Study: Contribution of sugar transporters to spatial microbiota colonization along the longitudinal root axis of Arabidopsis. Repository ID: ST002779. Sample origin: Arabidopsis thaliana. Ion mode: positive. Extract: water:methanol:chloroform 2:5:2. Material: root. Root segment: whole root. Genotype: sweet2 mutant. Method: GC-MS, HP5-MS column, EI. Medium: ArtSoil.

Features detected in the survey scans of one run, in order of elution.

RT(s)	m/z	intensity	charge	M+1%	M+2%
960	197.0	1.6e3	-	-	-
960	257.1	8.5e3	-	-	-
960	232.1	4.5e3	-	-	-
960	170.0	3.2e3	-	-	-
960	102.0	3.0e3	-	-	-
960	156.0	2.5e3	-	-	-
960	114.0	1.7e3	-	-	-
960	383.1	4.4e3	1	35	17
960	142.0	3.2e3	-	-	-
961	439.2	2.5e3	-	-	-
961	97.0	2.2e3	-	-	-
961	108.0	1.6e3	-	-	-
961	438.2	4.2e3	-	-	-
961	141.0	2.2e3	-	-	-
961	303.1	1.9e3	-	-	-
961	98.0	1.6e3	-	-	-
961	85.1	5.6e3	-	-	-
961	113.0	2.9e3	-	-	-
961	66.9	2.3e3	-	-	-
961	83.0	1.9e3	-	-	-
961	111.0	1.6e3	-	-	-
961	71.1	7.3e3	-	-	-
963	382.1	1.6e3	-	-	-
963	308.1	1.3e4	1	34	15
963	437.2	9.8e3	-	-	-
963	216.1	1.6e3	-	-	-
964	338.1	1.8e3	1	29	19
964	250.0	3.2e3	-	-	-
964	278.1	2.3e3	-	-	-
964	376.1	1.7e3	-	-	-
965	248.0	5.2e3	-	-	-
965	334.1	3.5e3	-	-	-
965	118.0	2.7e3	-	-	-
965	261.0	5.7e3	-	-	-
965	262.1	1.0e4	-	-	-
965	104.0	4.6e3	-	-	-
965	91.0	4.4e3	-	-	-
965	466.2	2.3e3	-	-	-
965	292.0	2.1e3	-	-	-
965	277.1	6.7e3	-	-	-
965	351.1	5.9e3	-	-	-
965	347.1	2.5e3	1	39	-
965	264.0	1.9e3	-	-	-
965	251.0	1.6e3	-	-	-
966	453.2	2.2e3	-	-	-
966	249.0	8.5e3	-	-	-
966	306.1	7.5e3	-	-	-
966	119.0	5.8e3	-	-	-
966	291.1	5.4e3	-	-	-
966	233.0	5.0e3	1	26	27
966	287.0	2.5e3	-	-	-
966	335.1	2.3e3	-	-	-
966	327.1	1.7e3	-	-	-
966	206.1	1.3e4	-	-	-
966	331.1	1.2e4	-	-	-
966	157.0	9.1e3	-	-	-
966	321.1	7.8e3	-	-	-
966	163.0	5.8e3	-	-	-
966	263.0	3.6e3	-	-	-
966	145.0	3.5e3	-	-	-
966	215.0	3.1e3	-	-	-
966	293.0	2.1e3	-	-	-
966	255.0	2.0e3	-	-	-
966	352.1	1.8e3	-	-	-
966	151.0	1.8e3	-	-	-
966	231.1	9.9e3	-	-	-
966	229.1	8.7e3	-	-	-
966	220.0	8.4e3	-	-	-
966	345.1	4.2e3	-	-	-
966	230.1	4.0e3	-	-	-
966	161.0	3.2e3	-	-	-
966	155.0	3.0e3	-	-	-
966	222.0	2.5e3	-	-	-
966	318.1	1.9e3	-	-	-
966	305.1	1.1e4	-	-	-
966	221.1	7.4e3	-	-	-
966	143.0	7.3e3	1	18	-
966	332.1	5.3e3	-	-	-
966	203.0	5.2e3	-	-	-
966	333.1	3.6e3	-	-	-
966	177.0	3.3e3	-	-	-
966	247.0	3.1e3	-	-	-
966	451.2	2.8e3	-	-	-
966	317.1	2.3e3	-	-	-
966	183.0	1.7e3	-	-	-
966	377.1	1.6e3	-	-	-
966	227.0	1.6e3	-	-	-
966	89.0	3.1e3	-	-	-
966	346.1	1.9e3	-	-	-
967	241.1	2.4e3	-	-	-
967	81.0	1.7e3	-	-	-
969	289.1	1.9e3	-	-	-
969	288.0	3.2e3	-	-	-
969	327.2	2.1e3	-	-	-
973	245.0	2.6e3	-	-	-
974	206.1	4.9e3	-	-	-
974	177.0	3.4e3	-	-	-
974	331.1	2.1e3	-	-	-
974	145.0	1.7e3	-	-	-
974	441.2	9.6e3	1	43	23
974	456.2	9.0e3	1	35	21
974	243.1	4.4e3	-	-	-
974	161.0	3.4e3	-	-	-
974	382.1	3.2e3	-	-	-
974	203.1	3.1e3	-	-	-
974	157.0	2.8e3	-	-	-
975	291.1	1.3e4	1	33	-
975	205.1	1.1e4	-	-	-
975	393.2	9.9e3	1	38	23
975	507.3	8.4e3	1	42	30
975	293.1	8.3e3	1	27	-
975	434.2	8.0e3	1	45	-
975	143.0	5.5e3	1	17	-
975	189.0	5.4e3	-	-	-
975	190.1	3.8e3	-	-	-
975	419.2	3.4e3	1	29	23
975	135.0	2.9e3	-	-	-
975	231.0	2.8e3	-	-	-
975	317.1	2.2e3	-	-	-
975	417.1	2.1e3	-	-	-
975	215.0	2.0e3	-	-	-
975	383.1	2.0e3	-	-	-
975	271.0	1.6e3	1	30	30
975	343.1	4.7e3	1	35	-
975	230.1	3.2e3	-	-	-
975	279.0	1.6e3	-	-	-
975	345.1	1.6e3	-	-	-
975	327.0	2.4e3	-	-	-
975	325.0	1.8e3	-	-	-
976	429.1	5.4e3	-	-	-
976	430.1	2.5e3	-	-	-
976	431.1	1.7e3	-	-	-
976	341.0	6.1e3	1	34	-
976	415.1	3.8e3	1	41	-
976	295.0	3.3e3	-	-	-
976	401.0	3.0e3	1	39	-
976	504.1	2.2e3	-	-	-
976	503.1	3.6e3	-	-	-
976	358.1	1.3e4	1	25	6
976	202.0	1.6e3	-	-	-
981	145.0	2.1e3	-	-	-
981	117.0	6.6e3	-	-	-
981	327.2	4.9e3	1	28	-
983	341.0	1.6e3	-	-	-
984	243.0	1.7e3	-	-	-
985	361.1	4.8e3	1	29	18
985	169.0	1.7e3	-	-	-
986	157.0	4.1e3	-	-	-
986	229.0	2.6e3	-	-	-
986	217.1	1.1e4	1	24	-
986	103.0	7.3e3	-	-	-
986	89.0	2.2e3	-	-	-
986	83.0	2.0e3	-	-	-
986	189.0	1.9e3	-	-	-
986	263.1	1.5e3	1	30	-
986	327.3	1.1e4	1	33	11
986	129.0	4.8e3	-	-	-
986	262.0	3.1e3	-	-	-
988	292.1	1.8e3	-	-	-
989	305.1	2.1e3	-	-	-
989	291.1	1.9e3	-	-	-
989	290.1	5.5e3	-	-	-
990	216.0	1.5e3	-	-	-
990	316.1	9.4e3	1	29	15
990	202.0	2.9e3	-	-	-
990	301.1	2.9e3	-	-	-
990	230.0	3.0e3	-	-	-
990	364.1	3.4e3	1	25	23
993	204.1	8.2e3	-	-	-
993	293.1	1.8e3	-	-	-
993	205.0	3.1e3	-	-	-
995	143.0	1.8e3	-	-	-
995	155.0	3.8e3	-	-	-
995	111.0	2.3e3	-	-	-
996	157.1	7.0e3	1	15	-
996	139.1	3.6e3	-	-	-
996	97.0	3.3e3	-	-	-
996	229.1	2.3e3	-	-	-
996	83.0	2.1e3	-	-	-
998	319.1	3.6e3	1	32	22
1001	295.0	2.3e3	1	21	19
1001	221.0	2.9e3	-	-	-
1002	83.0	2.8e3	-	-	-
1002	201.1	2.1e3	-	-	-
1002	126.0	8.3e3	-	-	-
1002	139.1	4.6e3	-	-	-
1002	111.1	2.9e3	-	-	-
1002	213.0	1.6e3	1	23	-
1002	157.1	9.9e3	1	18	12
1002	97.0	4.5e3	-	-	-
1002	155.1	4.4e3	-	-	-
1002	229.1	3.4e3	-	-	-
1002	143.0	2.1e3	-	-	-
1002	247.1	1.8e3	1	26	-
1002	108.0	1.6e3	-	-	-
1002	316.1	1.5e3	1	30	-
1002	231.1	2.2e3	-	-	-
1002	125.0	2.0e3	-	-	-
1003	324.1	2.2e3	-	-	-
1003	218.1	3.2e3	-	-	-
1004	113.0	2.0e3	-	-	-
1004	99.0	2.0e3	-	-	-
1004	71.1	5.1e3	-	-	-
1004	85.1	4.4e3	-	-	-
1005	66.9	1.7e3	-	-	-
1011	157.1	7.7e3	1	18	22
1011	151.0	1.7e3	-	-	-
1011	201.1	1.7e3	-	-	-
1012	67.0	8.9e3	-	-	-
1012	96.1	6.2e3	-	-	-
1012	83.0	4.3e3	-	-	-
1012	121.0	3.7e3	-	-	-
1012	94.1	3.7e3	-	-	-
1012	155.1	3.7e3	-	-	-
1012	68.0	3.1e3	-	-	-
1012	139.1	3.1e3	-	-	-
1012	164.1	2.6e3	-	-	-
1012	231.1	2.0e3	-	-	-
1012	124.1	2.0e3	-	-	-
1012	409.1	1.7e3	-	-	-
1012	213.0	1.5e3	-	-	-
1012	337.2	1.3e4	1	29	-
1012	81.1	8.8e3	-	-	-
1012	262.2	6.1e3	1	29	-
1012	150.0	5.8e3	-	-	-
1012	145.0	5.1e3	-	-	-
1012	109.1	4.9e3	-	-	-
1012	82.1	4.8e3	-	-	-
1012	110.1	4.0e3	-	-	-
1012	178.1	3.6e3	-	-	-
1012	229.1	3.5e3	-	-	-
1012	136.0	3.1e3	-	-	-
1012	123.1	2.8e3	-	-	-
1012	220.2	2.5e3	-	-	-
1012	111.1	2.4e3	-	-	-
1012	173.0	2.0e3	-	-	-
1012	122.0	1.9e3	-	-	-
1012	137.1	1.9e3	-	-	-
1012	97.0	5.2e3	-	-	-
1012	163.0	1.9e3	-	-	-
1012	138.1	1.6e3	-	-	-
1012	177.0	1.6e3	-	-	-
1013	185.0	2.0e3	-	-	-
1013	339.2	8.5e3	-	-	-
1013	199.0	2.1e3	-	-	-
1013	222.1	1.9e3	-	-	-
1014	117.0	1.2e4	1	15	-
1014	84.0	3.2e3	-	-	-
1014	402.3	2.0e3	1	42	19
1014	160.1	4.9e3	-	-	-
1015	262.1	3.6e3	-	-	-
1015	178.0	2.1e3	-	-	-
1015	95.1	8.6e3	-	-	-
1015	93.1	7.0e3	-	-	-
1015	337.2	4.6e3	-	-	-
1015	94.1	3.5e3	-	-	-
1015	173.0	2.0e3	-	-	-
1015	161.0	1.7e3	-	-	-
1015	108.0	5.1e3	-	-	-
1015	107.1	4.8e3	-	-	-
1015	135.0	4.5e3	-	-	-
1015	80.0	4.4e3	-	-	-
1015	121.0	4.2e3	-	-	-
1015	91.0	4.2e3	-	-	-
1015	119.0	3.0e3	-	-	-
1015	136.0	2.7e3	-	-	-
1015	122.0	2.6e3	-	-	-
1015	163.0	2.3e3	-	-	-
1015	243.0	1.6e3	-	-	-
1015	335.2	3.7e3	-	-	-
1016	357.1	2.0e3	-	-	-
1016	129.0	8.6e3	-	-	-
1016	299.0	1.8e3	-	-	-
1016	340.2	3.1e3	-	-	-
1016	98.0	2.7e3	-	-	-
1016	264.2	1.8e3	-	-	-
1018	262.1	5.7e3	1	30	-
1018	337.2	3.7e3	1	35	-
1018	189.0	4.1e3	-	-	-
1018	170.0	1.9e3	-	-	-
1018	173.1	1.8e3	-	-	-
1018	394.2	5.1e3	-	-	-
1018	305.1	4.6e3	-	-	-
1018	393.2	3.4e3	-	-	-
1018	336.1	3.3e3	-	-	-
1018	202.0	2.9e3	-	-	-
1018	221.0	2.9e3	-	-	-
1018	365.2	2.9e3	-	-	-
1018	89.0	2.4e3	-	-	-
1018	172.0	2.3e3	-	-	-
1018	277.1	2.3e3	-	-	-
1018	143.0	2.1e3	-	-	-
1018	306.1	1.9e3	-	-	-
1018	332.0	1.9e3	-	-	-
1018	231.0	1.6e3	-	-	-
1018	190.0	1.6e3	-	-	-
1018	364.1	6.0e3	-	-	-
1018	395.1	2.6e3	1	40	-
1018	114.0	1.9e3	-	-	-
1019	372.2	1.9e3	-	-	-
1019	357.2	1.0e4	1	37	17
1023	115.0	5.3e3	-	-	-
1023	339.2	3.8e3	-	-	-
1023	139.1	3.3e3	-	-	-
1023	216.1	3.3e3	-	-	-
1023	110.1	3.0e3	-	-	-
1023	312.2	2.2e3	-	-	-
1023	90.0	2.0e3	-	-	-
1023	163.0	2.0e3	-	-	-
1023	137.0	1.9e3	-	-	-
1023	72.1	1.2e4	-	-	-
1023	84.1	1.2e4	-	-	-
1023	85.1	1.2e4	-	-	-
1023	105.0	1.1e4	-	-	-
1023	109.1	1.1e4	-	-	-
1023	215.1	1.0e4	-	-	-
1023	89.0	1.0e4	-	-	-
1023	61.0	9.6e3	1	9	10
1023	99.1	9.6e3	-	-	-
1023	327.2	9.3e3	1	28	-
1023	188.1	9.1e3	-	-	-
1023	70.1	8.7e3	-	-	-
1023	112.1	7.9e3	-	-	-
1023	135.0	7.4e3	-	-	-
1023	173.1	7.0e3	-	-	-
1023	229.1	6.8e3	-	-	-
1023	199.1	6.5e3	-	-	-
1023	96.1	6.3e3	-	-	-
1023	311.2	6.2e3	-	-	-
1023	93.0	6.1e3	-	-	-
1023	107.0	5.8e3	-	-	-
1023	157.0	5.8e3	-	-	-
1023	121.0	5.7e3	-	-	-
1023	213.1	5.5e3	1	21	-
1023	125.1	5.5e3	-	-	-
1023	154.1	5.4e3	-	-	-
1023	285.2	5.3e3	1	28	-
1023	355.3	5.3e3	-	-	-
1023	223.2	4.9e3	-	-	-
1023	101.0	4.9e3	-	-	-
1023	269.1	4.7e3	-	-	-
1023	82.1	4.6e3	-	-	-
1023	283.2	4.5e3	1	30	-
1023	68.1	4.2e3	-	-	-
1023	87.0	4.1e3	-	-	-
1023	91.0	3.9e3	-	-	-
1023	189.0	3.3e3	-	-	-
1023	167.0	2.5e3	-	-	-
1023	237.1	2.4e3	-	-	-
1023	88.0	2.0e3	-	-	-
1023	266.1	1.9e3	-	-	-
1023	200.0	1.6e3	-	-	-
1023	175.0	1.6e3	-	-	-
1023	124.0	1.6e3	-	-	-
1023	94.0	1.5e3	-	-	-
1023	271.2	1.1e4	1	29	18
1023	241.1	1.1e4	-	-	-
1023	174.1	6.1e3	-	-	-
1023	203.1	5.8e3	-	-	-
1023	123.1	4.5e3	-	-	-
1023	210.2	3.6e3	-	-	-
1023	86.0	3.6e3	-	-	-
1023	113.0	3.3e3	-	-	-
1023	140.1	2.8e3	-	-	-
1023	168.1	2.5e3	-	-	-
1023	224.1	1.8e3	-	-	-
1025	292.1	2.1e3	-	-	-
1025	291.1	4.2e3	-	-	-
1025	190.0	2.2e3	-	-	-
1025	270.1	7.1e3	-	-	-
1025	225.0	4.5e3	-	-	-
1025	169.0	3.6e3	-	-	-
1025	433.2	3.6e3	-	-	-
1025	205.0	3.2e3	-	-	-
1025	142.0	2.9e3	-	-	-
1025	226.0	1.8e3	-	-	-
1025	254.0	1.6e3	-	-	-
1025	332.1	1.6e3	-	-	-
1025	375.0	1.5e3	1	27	-
1026	422.1	1.0e4	1	43	27
1026	255.1	1.0e4	1	26	-
1026	398.1	9.6e3	1	34	18
1026	344.1	8.6e3	-	-	-
1026	369.1	8.5e3	-	-	-
1026	204.1	7.5e3	-	-	-
1026	318.1	7.0e3	-	-	-
1026	407.1	4.9e3	1	32	-
1026	370.1	4.3e3	-	-	-
1026	373.1	4.2e3	1	33	-
1026	394.1	4.2e3	-	-	-
1026	387.1	4.2e3	1	34	-
1026	181.0	3.9e3	-	-	-
1026	308.0	3.6e3	-	-	-
1026	245.0	3.4e3	-	-	-
1026	389.1	2.9e3	-	-	-
1026	153.0	2.7e3	-	-	-
1026	319.1	2.5e3	-	-	-
1026	331.1	2.1e3	-	-	-
1026	409.0	1.7e3	-	-	-
1026	360.1	1.5e3	-	-	-
